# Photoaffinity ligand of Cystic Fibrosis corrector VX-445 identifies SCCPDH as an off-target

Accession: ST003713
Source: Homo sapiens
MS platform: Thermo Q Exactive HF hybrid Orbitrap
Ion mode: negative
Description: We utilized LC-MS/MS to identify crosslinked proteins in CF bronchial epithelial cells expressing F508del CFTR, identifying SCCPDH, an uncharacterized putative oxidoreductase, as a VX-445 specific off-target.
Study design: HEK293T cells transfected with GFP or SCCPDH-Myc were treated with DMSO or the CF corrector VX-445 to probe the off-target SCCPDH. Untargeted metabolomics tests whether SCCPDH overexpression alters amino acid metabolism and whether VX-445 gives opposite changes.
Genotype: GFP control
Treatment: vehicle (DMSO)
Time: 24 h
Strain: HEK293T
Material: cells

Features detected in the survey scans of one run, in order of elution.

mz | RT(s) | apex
152.996 | 78 | 4.4e4
509.260 | 78 | 3.8e4
405.177 | 78 | 3.3e4
243.160 | 78 | 9.3e4
211.097 | 78 | 6.5e4
87.009 | 78 | 6.2e4
227.129 | 78 | 5.1e4
375.166 | 78 | 4.8e4
377.145 | 78 | 4.1e4
323.168 | 78 | 3.5e4
283.137 | 78 | 3.0e4
403.161 | 78 | 2.9e4
515.015 | 78 | 2.8e4
385.010 | 78 | 2.7e4
419.229 | 78 | 2.6e4
447.027 | 78 | 2.5e4
461.203 | 78 | 2.5e4
243.124 | 78 | 4.6e4
449.203 | 78 | 4.0e4
116.995 | 78 | 3.5e4
185.118 | 78 | 3.1e4
301.129 | 78 | 2.8e4
244.985 | 78 | 2.4e4
171.102 | 79 | 1.4e5
219.030 | 79 | 1.1e5
431.228 | 79 | 4.1e4
162.998 | 79 | 3.4e4
419.032 | 79 | 3.2e4
183.004 | 79 | 2.8e4
421.172 | 79 | 2.7e4
99.045 | 79 | 9.8e4
215.092 | 79 | 8.5e4
283.110 | 79 | 4.6e4
477.234 | 79 | 4.2e4
309.153 | 79 | 4.0e4
465.017 | 79 | 3.9e4
144.045 | 79 | 3.4e4
503.015 | 79 | 2.3e4
93.009 | 79 | 6.1e4
347.135 | 79 | 5.4e4
229.144 | 79 | 5.2e4
97.066 | 79 | 5.1e4
146.054 | 79 | 4.1e4
213.113 | 79 | 3.6e4
349.150 | 79 | 3.3e4
469.029 | 79 | 3.2e4
214.993 | 79 | 2.8e4
299.016 | 79 | 2.8e4
201.149 | 79 | 2.7e4
418.996 | 79 | 2.5e4
211.134 | 79 | 2.3e4
535.022 | 79 | 2.3e4
321.119 | 79 | 2.3e4
215.128 | 79 | 7.0e4
335.135 | 79 | 4.5e4
333.119 | 79 | 3.8e4
188.986 | 79 | 3.7e4
301.166 | 79 | 2.7e4
295.137 | 79 | 2.6e4
417.017 | 79 | 2.5e4
139.076 | 79 | 2.5e4
377.182 | 79 | 2.4e4
187.006 | 80 | 1.1e5
121.029 | 80 | 9.2e4
319.140 | 80 | 3.1e4
303.007 | 80 | 2.8e4
359.171 | 80 | 2.8e4
467.013 | 80 | 2.6e4
304.986 | 80 | 2.5e4
245.139 | 80 | 2.4e4
361.150 | 80 | 6.6e4
315.145 | 80 | 4.5e4
170.833 | 80 | 2.7e4
182.987 | 80 | 2.5e4
109.040 | 80 | 2.4e4
111.044 | 80 | 2.4e4
199.097 | 80 | 1.0e5
113.060 | 80 | 5.5e4
257.103 | 80 | 3.9e4
153.091 | 80 | 3.1e4
213.015 | 80 | 7.9e4
257.139 | 80 | 4.5e4
307.159 | 80 | 2.5e4
335.013 | 80 | 2.4e4
473.004 | 80 | 2.3e4
172.991 | 81 | 7.9e4
127.039 | 81 | 4.2e4
257.005 | 81 | 2.6e4
235.000 | 81 | 2.5e4
212.997 | 81 | 2.5e4
241.108 | 81 | 1.1e5
187.133 | 81 | 4.8e4
379.161 | 81 | 3.1e4
173.118 | 81 | 8.3e4
481.229 | 81 | 4.1e4
157.086 | 81 | 3.4e4
421.208 | 81 | 3.2e4
202.993 | 81 | 3.0e4
365.181 | 81 | 2.4e4
173.002 | 81 | 2.4e4
345.155 | 81 | 1.4e5
317.124 | 81 | 1.1e5
419.192 | 81 | 1.1e5
391.197 | 81 | 7.3e4
305.124 | 81 | 4.8e4
465.234 | 81 | 4.1e4
155.107 | 81 | 3.7e4
471.009 | 81 | 2.3e4
555.266 | 81 | 2.3e4
201.113 | 82 | 1.1e5
333.155 | 82 | 8.3e4
407.192 | 82 | 7.7e4
155.071 | 82 | 6.1e4
146.987 | 82 | 4.3e4
162.982 | 82 | 4.1e4
347.171 | 82 | 3.4e4
393.177 | 82 | 2.9e4
363.166 | 82 | 2.8e4
519.026 | 82 | 2.6e4
317.160 | 82 | 7.8e4
323.013 | 82 | 5.7e4
493.229 | 82 | 5.5e4
271.119 | 82 | 4.5e4
433.011 | 82 | 3.8e4
227.092 | 82 | 4.7e4
567.266 | 82 | 2.8e4
182.009 | 82 | 2.4e4
289.129 | 83 | 8.7e4
228.160 | 83 | 6.4e4
185.081 | 83 | 7.9e4
108.045 | 83 | 3.6e4
106.040 | 83 | 1.7e5
125.096 | 83 | 3.4e4
273.134 | 84 | 6.4e4
331.140 | 84 | 4.2e4
135.970 | 84 | 7.5e4
159.102 | 84 | 4.1e4
236.096 | 84 | 1.0e5
329.160 | 84 | 3.9e4
214.144 | 85 | 5.7e4
180.878 | 85 | 3.4e4
178.880 | 86 | 1.1e5
172.982 | 86 | 3.4e4
740.548 | 86 | 1.5e5
180.878 | 86 | 4.9e4
160.062 | 86 | 2.6e4
170.985 | 86 | 9.1e4
482.176 | 86 | 2.7e4
155.873 | 86 | 8.6e4
259.119 | 86 | 6.8e4
287.114 | 86 | 3.8e4
213.963 | 86 | 3.2e4
157.872 | 86 | 3.1e4
169.086 | 86 | 2.4e4
173.081 | 87 | 1.7e5
255.087 | 87 | 5.5e4
261.134 | 87 | 5.3e4
127.076 | 87 | 2.7e4
225.007 | 87 | 2.4e4
531.010 | 88 | 2.3e4
495.028 | 88 | 3.7e4
409.272 | 88 | 3.7e4
797.606 | 88 | 3.3e4
241.072 | 88 | 6.1e4
511.183 | 88 | 4.7e4
409.236 | 88 | 3.6e4
499.004 | 88 | 3.2e4
567.350 | 88 | 2.8e4
545.025 | 88 | 2.6e4
568.326 | 88 | 2.5e4
594.342 | 88 | 7.3e4
371.059 | 88 | 6.1e4
171.066 | 88 | 6.0e4
509.288 | 88 | 5.0e4
776.546 | 88 | 5.0e4
513.019 | 88 | 4.3e4
364.995 | 88 | 3.9e4
566.310 | 88 | 3.4e4
301.121 | 88 | 3.0e4
802.562 | 88 | 2.9e4
287.084 | 88 | 2.6e4
159.007 | 88 | 2.4e4
506.289 | 89 | 1.8e5
485.338 | 89 | 1.7e5
540.331 | 89 | 1.1e5
391.289 | 89 | 7.7e4
199.170 | 89 | 7.6e4
226.978 | 89 | 7.1e4
449.007 | 89 | 7.1e4
572.384 | 89 | 6.6e4
463.022 | 89 | 6.3e4
528.273 | 89 | 5.5e4
481.013 | 89 | 4.9e4
552.273 | 89 | 4.7e4
478.257 | 89 | 4.6e4
445.031 | 89 | 4.5e4
478.294 | 89 | 4.2e4
538.315 | 89 | 4.1e4
285.126 | 89 | 4.0e4
409.014 | 89 | 3.3e4
